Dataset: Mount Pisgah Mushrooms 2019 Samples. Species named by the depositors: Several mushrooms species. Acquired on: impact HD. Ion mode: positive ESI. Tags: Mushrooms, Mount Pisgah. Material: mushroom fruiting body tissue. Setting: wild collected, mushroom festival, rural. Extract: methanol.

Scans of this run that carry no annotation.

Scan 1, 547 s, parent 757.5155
81.0409 | 5%
95.0585 | 4%
120.9421 | 5%
123.0924 | 4%
133.0765 | 3%
154.9892 | 4%
163.9884 | 13%
245.2147 | 4%
263.2236 | 12%
305.2341 | 5%
337.2628 | 7%
361.2653 | 5%
439.2131 | 4%
599.5029 | 100%
600.5076 | 35%
601.5045 | 10%
621.4825 | 13%
641.5109 | 7%
642.5167 | 3%
663.4960 | 22%
664.4970 | 7%
719.4614 | 7%

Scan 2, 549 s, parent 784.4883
167.9603 | 7%
185.9721 | 5%
263.2234 | 3%
305.2365 | 20%
306.2405 | 5%
325.2013 | 8%
337.2640 | 3%
343.2535 | 2%
361.2649 | 17%
362.2672 | 4%
439.2168 | 11%
440.2207 | 3%
461.1984 | 4%
482.2575 | 3%
504.2411 | 10%
505.2469 | 3%
599.5027 | 5%
640.4993 | 2%
641.5137 | 54%
642.5169 | 26%
643.5173 | 5%
784.4894 | 100%

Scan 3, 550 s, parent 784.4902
167.9596 | 6%
177.1451 | 3%
185.9725 | 3%
305.2368 | 27%
306.2397 | 6%
306.2649 | 3%
325.2024 | 7%
337.2660 | 3%
343.2552 | 2%
361.2656 | 25%
362.2677 | 5%
439.2176 | 9%
461.1987 | 2%
477.2549 | 3%
504.2453 | 9%
505.2427 | 2%
599.5027 | 5%
600.5052 | 3%
641.5144 | 65%
642.5182 | 34%
643.5192 | 8%
784.4900 | 100%

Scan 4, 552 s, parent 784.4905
167.9593 | 7%
185.9708 | 5%
263.2242 | 2%
305.2364 | 32%
306.2403 | 7%
325.2011 | 9%
337.2648 | 4%
343.2538 | 3%
361.2655 | 26%
362.2679 | 7%
379.2754 | 3%
439.2163 | 8%
461.2007 | 2%
477.2580 | 3%
504.2420 | 11%
505.2480 | 2%
599.5041 | 6%
641.5148 | 71%
642.5176 | 35%
643.5201 | 8%
741.4513 | 3%
784.4890 | 100%

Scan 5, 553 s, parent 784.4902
167.9601 | 8%
185.9717 | 5%
263.2260 | 2%
305.2362 | 24%
306.2406 | 5%
306.2661 | 3%
325.2021 | 8%
337.2647 | 3%
361.2666 | 20%
362.2689 | 6%
379.2761 | 2%
439.2169 | 8%
477.2578 | 2%
504.2428 | 9%
505.2469 | 2%
599.5007 | 4%
600.5084 | 2%
641.5137 | 57%
642.5179 | 25%
643.5218 | 6%
741.4479 | 2%
784.4899 | 100%

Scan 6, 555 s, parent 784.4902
167.9602 | 8%
185.9715 | 5%
305.2365 | 13%
306.2405 | 3%
325.2013 | 8%
326.2057 | 2%
337.2678 | 2%
361.2651 | 11%
362.2678 | 2%
379.2787 | 1%
439.2173 | 9%
440.2202 | 2%
461.2025 | 2%
482.2631 | 1%
504.2428 | 11%
505.2473 | 3%
599.5007 | 2%
641.5154 | 26%
642.5164 | 12%
643.5195 | 3%
741.4423 | 2%
784.4899 | 100%

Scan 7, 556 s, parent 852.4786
167.9595 | 4%
185.9716 | 2%
226.9353 | 2%
325.2048 | 2%
439.2159 | 2%
504.2443 | 4%
784.4900 | 100%
785.4932 | 49%
786.4942 | 13%
787.5056 | 3%
852.4742 | 1%

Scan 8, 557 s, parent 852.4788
167.9590 | 2%
184.0543 | 1%
185.9701 | 2%
226.9341 | 1%
325.2009 | 2%
439.2198 | 3%
440.2180 | 1%
482.2617 | 1%
504.2448 | 4%
505.2472 | 1%
599.5012 | 1%
784.4900 | 100%
785.4919 | 52%
786.4979 | 13%
787.5057 | 2%
852.4765 | 1%

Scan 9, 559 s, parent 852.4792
167.9593 | 3%
184.0551 | 4%
185.9728 | 2%
255.8900 | 5%
273.9004 | 2%
325.1998 | 3%
439.2139 | 10%
440.2184 | 2%
473.1563 | 6%
475.1490 | 2%
482.2628 | 3%
504.2436 | 5%
505.2507 | 2%
599.5067 | 6%
600.5029 | 3%
621.4845 | 4%
639.4976 | 9%
640.4984 | 6%
784.4904 | 100%
785.4938 | 38%
786.4966 | 13%
787.5088 | 3%

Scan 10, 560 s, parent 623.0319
289.9318 | 6%
290.9173 | 5%
331.9453 | 8%
333.9400 | 4%
351.9510 | 6%
393.9633 | 17%
413.9722 | 11%
415.9656 | 12%
455.9826 | 17%
457.9793 | 4%
475.9890 | 17%
477.9853 | 32%
540.0039 | 86%
541.0085 | 7%
558.0145 | 27%
623.0318 | 100%

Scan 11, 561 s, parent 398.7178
81.0419 | 38%
95.0582 | 52%
115.9380 | 52%
117.9354 | 42%
121.0771 | 34%
123.0920 | 33%
153.0001 | 32%
167.0165 | 35%
168.9993 | 36%
184.9922 | 56%
188.9885 | 33%
195.0486 | 34%
207.0513 | 34%
215.9410 | 100%
228.9246 | 73%
230.9256 | 35%
271.9714 | 82%
291.1508 | 34%
307.9807 | 37%
320.9946 | 42%
335.0115 | 40%
337.1563 | 50%

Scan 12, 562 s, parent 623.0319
289.9317 | 5%
331.9443 | 10%
351.9520 | 8%
373.9565 | 5%
393.9657 | 16%
413.9730 | 10%
415.9664 | 10%
455.9835 | 14%
457.9777 | 6%
475.9891 | 19%
477.9848 | 29%
540.0048 | 84%
541.0054 | 10%
558.0157 | 25%
623.0325 | 100%

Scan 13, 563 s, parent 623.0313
269.9240 | 5%
289.9307 | 5%
331.9435 | 9%
351.9524 | 6%
353.9503 | 4%
393.9625 | 19%
413.9700 | 8%
415.9662 | 12%
455.9845 | 13%
457.9801 | 5%
475.9882 | 16%
477.9853 | 31%
540.0045 | 84%
541.0059 | 8%
558.0179 | 25%
623.0325 | 100%

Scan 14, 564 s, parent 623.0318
289.9308 | 8%
290.9144 | 4%
331.9442 | 11%
333.9395 | 5%
351.9526 | 9%
353.9444 | 6%
393.9635 | 24%
413.9709 | 12%
415.9668 | 12%
455.9815 | 16%
457.9769 | 7%
475.9901 | 22%
477.9849 | 42%
540.0043 | 96%
541.0049 | 12%
558.0142 | 29%
623.0314 | 100%

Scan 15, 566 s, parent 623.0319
289.9321 | 5%
331.9428 | 7%
351.9510 | 7%
393.9621 | 16%
413.9704 | 12%
415.9666 | 9%
455.9818 | 16%
475.9904 | 17%
477.9839 | 32%
540.0032 | 85%
541.0039 | 9%
558.0155 | 29%
623.0315 | 100%

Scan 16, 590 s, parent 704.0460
86.0682 | 13%
493.8934 | 4%
562.6260 | 4%
602.0146 | 6%
622.0279 | 13%
644.0114 | 100%
645.0133 | 30%

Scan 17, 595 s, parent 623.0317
287.9351 | 4%
289.9320 | 6%
331.9444 | 10%
351.9514 | 7%
353.9464 | 4%
373.9579 | 4%
393.9640 | 21%
413.9713 | 13%
415.9661 | 11%
455.9843 | 16%
457.9791 | 5%
475.9891 | 20%
477.9850 | 35%
540.0036 | 94%
541.0064 | 10%
558.0148 | 30%
623.0315 | 100%

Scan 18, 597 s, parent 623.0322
269.9253 | 4%
289.9304 | 5%
331.9446 | 8%
351.9511 | 8%
353.9465 | 4%
393.9640 | 20%
413.9706 | 12%
415.9662 | 10%
455.9838 | 16%
457.9809 | 6%
475.9904 | 19%
477.9858 | 36%
478.9843 | 4%
540.0043 | 91%
541.0067 | 9%
558.0161 | 29%
623.0317 | 100%

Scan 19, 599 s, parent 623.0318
289.9323 | 5%
290.9167 | 4%
291.9285 | 5%
331.9441 | 12%
351.9507 | 7%
353.9481 | 5%
393.9631 | 22%
413.9698 | 13%
415.9655 | 12%
455.9822 | 18%
457.9772 | 4%
475.9902 | 23%
477.9863 | 39%
540.0037 | 96%
541.0071 | 11%
558.0153 | 31%
623.0312 | 100%

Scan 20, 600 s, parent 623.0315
269.9239 | 5%
289.9313 | 5%
290.9158 | 5%
331.9432 | 12%
351.9524 | 8%
373.9577 | 4%
393.9644 | 19%
395.9595 | 5%
413.9720 | 12%
415.9670 | 13%
455.9822 | 18%
457.9792 | 6%
475.9892 | 25%
477.9850 | 37%
478.9784 | 4%
540.0042 | 98%
541.0084 | 11%
558.0148 | 33%
623.0322 | 100%
